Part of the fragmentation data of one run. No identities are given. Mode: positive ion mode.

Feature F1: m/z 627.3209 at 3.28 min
[627.3194]=100
[627.2188]=5

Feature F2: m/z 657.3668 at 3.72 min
[657.3669]=100

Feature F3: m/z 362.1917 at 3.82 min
[362.1891]=100
[233.0706]=11
[337.6648]=8
[359.6839]=8
[189.0453]=8
[190.0456]=8
[145.0194]=7
[287.1400]=7
[277.0926]=7

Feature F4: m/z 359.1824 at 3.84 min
[359.1810]=100
[277.0979]=43
[233.0664]=42
[218.0948]=32
[240.1066]=28
[163.0266]=27
[216.1174]=24
[189.0397]=22
[207.0506]=21
[337.1635]=19
[303.1107]=16
[205.0870]=14
[145.0211]=14
[321.1218]=13
[174.0743]=13
[183.0755]=13
[196.0846]=12

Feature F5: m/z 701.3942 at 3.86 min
[701.3911]=100

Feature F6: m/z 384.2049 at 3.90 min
[384.2028]=100
[381.6927]=6
[382.1974]=5
[205.1340]=4
[145.0175]=4
[205.0927]=3
[227.1181]=3
[189.0423]=3
[277.0963]=3

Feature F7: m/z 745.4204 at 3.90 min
[745.4167]=100

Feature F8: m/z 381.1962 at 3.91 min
[381.1930]=100
[233.0689]=50
[218.0990]=42
[277.0947]=39
[251.0762]=34
[189.0412]=28
[133.0855]=28
[359.1850]=28
[174.0719]=27
[177.1113]=24
[240.1126]=23
[337.1702]=19
[321.1213]=19
[207.0489]=18
[152.0593]=16
[145.0148]=15
[139.0513]=15
[196.0839]=15
[183.0706]=14
[227.0609]=14

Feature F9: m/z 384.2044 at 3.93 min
[384.2026]=100
[227.0553]=15
[245.0675]=15
[382.1918]=11

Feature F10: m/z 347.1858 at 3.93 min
[347.1841]=100
[345.1844]=23
[195.0621]=20
[189.0411]=18

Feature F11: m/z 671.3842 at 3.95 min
[671.3817]=100

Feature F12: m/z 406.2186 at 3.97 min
[406.2163]=100
[177.1104]=3
[277.0979]=2
[404.7144]=2

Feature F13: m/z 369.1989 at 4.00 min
[369.1949]=100
[133.0882]=15

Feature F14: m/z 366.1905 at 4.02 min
[366.1862]=100
[277.0935]=41
[189.0440]=37
[233.0678]=32
[174.0717]=27
[344.1765]=24

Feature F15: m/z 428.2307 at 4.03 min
[428.2295]=100
[133.0858]=4
[425.7185]=2
[188.9157]=2
[144.0801]=2
[277.0927]=2
[233.0690]=2

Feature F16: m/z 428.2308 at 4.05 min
[428.2299]=100
[233.0747]=7
[425.7218]=6
[144.0785]=4

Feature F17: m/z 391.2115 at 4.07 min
[391.2112]=100
[149.0213]=7
[388.7011]=6

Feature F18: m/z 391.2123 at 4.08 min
[391.2107]=100
[149.0266]=14
[388.6977]=10
[389.2074]=9

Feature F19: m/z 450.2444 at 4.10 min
[450.2427]=100
[447.2328]=5
[133.0852]=3
[447.7361]=3
[144.0751]=2
[277.0936]=2
[347.1301]=2
[218.0982]=2
[177.1132]=2
[189.0385]=2
[425.2233]=2
[448.7346]=2

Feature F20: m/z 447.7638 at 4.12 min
[240.1116]=100
[133.0871]=86

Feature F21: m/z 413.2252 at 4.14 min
[413.2232]=100
[410.7102]=10
[133.0900]=9

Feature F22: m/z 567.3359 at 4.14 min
[567.3332]=100
[480.2354]=4
[565.2972]=3

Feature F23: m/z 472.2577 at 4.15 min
[472.2559]=100
[469.7501]=7
[469.2441]=6
[177.1134]=3
[470.2498]=2
[221.1372]=2
[470.7504]=2
[166.0910]=1
[262.1192]=1
[144.0748]=1
[133.0868]=1
[277.0989]=1

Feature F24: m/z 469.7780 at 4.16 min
[177.1101]=100
[218.0972]=99
[133.0870]=95
[124.0790]=80
[144.0772]=76
[240.1100]=69
[233.0664]=65
[166.0878]=58
[277.0970]=56
[188.0996]=47
[278.0992]=46

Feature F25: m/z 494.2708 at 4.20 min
[494.2687]=100
[491.2577]=5
[491.7621]=5
[492.2640]=3
[144.0766]=3
[133.0860]=3
[177.1116]=2
[196.0901]=1
[166.0888]=1
[233.0701]=1
[435.2220]=1

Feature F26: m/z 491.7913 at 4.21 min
[177.1096]=100
[144.0752]=99
[240.1107]=57
[133.0861]=52
[196.0844]=51
[391.1837]=39
[262.1211]=38
[233.0687]=35
[221.1303]=35
[277.0943]=34
[218.0964]=30
[284.1345]=29
[469.2567]=26

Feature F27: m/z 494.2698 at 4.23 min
[494.2682]=100
[491.2530]=7
[491.7590]=7
[469.2493]=4

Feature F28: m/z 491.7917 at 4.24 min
[189.0406]=100
[177.1118]=98
[144.0767]=96
[166.0852]=89

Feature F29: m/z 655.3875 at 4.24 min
[655.3856]=100
[653.3520]=5

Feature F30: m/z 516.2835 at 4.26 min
[516.2820]=100
[513.2700]=4
[513.7736]=3
[144.0763]=2
[133.0863]=2
[514.2784]=2
[177.1126]=1
[491.7605]=1
[221.1415]=1
[166.0904]=1
[514.7800]=1

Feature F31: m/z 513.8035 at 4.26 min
[177.1118]=100
[491.2537]=79
[133.0856]=70
[166.0901]=62
[144.0757]=60
[240.1086]=41

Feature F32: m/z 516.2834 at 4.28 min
[516.2812]=100
[513.7782]=6
[513.2771]=4
[177.1128]=3

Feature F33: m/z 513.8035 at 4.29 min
[196.0853]=100
[177.1134]=93
[133.0853]=87

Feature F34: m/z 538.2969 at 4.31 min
[538.2954]=100
[535.7880]=4
[535.2848]=4
[144.0759]=3
[133.0860]=3
[177.1082]=2
[536.2953]=2
[188.1031]=1
[243.1202]=1
[189.0413]=1
[331.1711]=1
[218.0956]=1

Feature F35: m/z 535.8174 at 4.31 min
[133.0869]=100
[144.0764]=88
[177.1109]=79
[166.0865]=65
[525.2829]=50
[262.1292]=34
[375.2048]=31
[453.2002]=26
[513.2650]=25

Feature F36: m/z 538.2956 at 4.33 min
[538.2961]=100
[166.0915]=5
[535.2842]=4
[177.1118]=4
[536.2863]=3
[535.7952]=3

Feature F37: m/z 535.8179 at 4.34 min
[166.0909]=100
[133.0858]=89
[144.0771]=74
[306.1433]=62
[177.1115]=61

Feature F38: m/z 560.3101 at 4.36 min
[560.3082]=100
[133.0868]=3
[177.1128]=2
[144.0776]=2
[557.7974]=2
[558.3077]=2
[557.3035]=2
[166.0895]=1

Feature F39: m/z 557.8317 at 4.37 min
[166.0898]=100
[144.0770]=90
[133.0861]=73
[177.1136]=66
[535.2822]=44
[188.1052]=36

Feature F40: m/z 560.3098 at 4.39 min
[560.3083]=100
[133.0861]=10
[177.1129]=3

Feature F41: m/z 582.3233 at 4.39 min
[582.3218]=100
[133.0860]=2
[177.1131]=2
[579.3170]=2
[166.0891]=2
[579.8189]=1
[144.0751]=1
[580.3135]=1
[221.1408]=1

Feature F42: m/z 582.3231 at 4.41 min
[582.3222]=100
[579.8099]=3
[144.0775]=3
[579.3203]=2
[133.0848]=2
[166.0875]=2
[177.1116]=1

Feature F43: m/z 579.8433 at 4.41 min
[133.0866]=100
[144.0767]=92
[177.1112]=78
[557.2975]=52
[166.0889]=41
[188.1058]=36

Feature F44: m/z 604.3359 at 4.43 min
[604.3350]=100
[133.0875]=3
[221.1357]=2
[177.1113]=2
[144.0759]=2
[602.3311]=2
[601.3220]=2
[601.8278]=1
[166.0884]=1
[188.1000]=1
[602.8255]=1

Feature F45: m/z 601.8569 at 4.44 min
[144.0756]=100
[177.1134]=79
[166.0895]=52
[133.0882]=34
[134.0889]=28
[210.1156]=25

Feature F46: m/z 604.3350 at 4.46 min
[604.3343]=100
[144.0778]=4
[177.1092]=4
[601.3309]=3
[166.0869]=3

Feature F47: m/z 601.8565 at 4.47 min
[133.0812]=100
[177.1133]=81

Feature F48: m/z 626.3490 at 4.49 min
[626.3470]=100
[166.0873]=3
[133.0867]=3
[623.3493]=2
[177.1118]=2
[623.8306]=2
[144.0751]=2
[254.1371]=1
[261.1296]=1

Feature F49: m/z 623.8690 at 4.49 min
[177.1104]=100
[144.0746]=82
[133.0837]=77
[188.0999]=65
[221.1332]=37

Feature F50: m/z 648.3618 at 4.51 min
[648.3611]=100
[144.0766]=5
[645.3530]=4
[177.1097]=3
[133.0843]=2
[178.1152]=2
[166.0878]=2

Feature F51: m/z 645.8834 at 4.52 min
[133.0858]=100
[177.1124]=60
[166.0907]=55
[144.0768]=54

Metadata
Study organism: Homo sapiens
MS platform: maXis
Health: no asthma
Material: child mattress dust
Data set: Mattress Dust
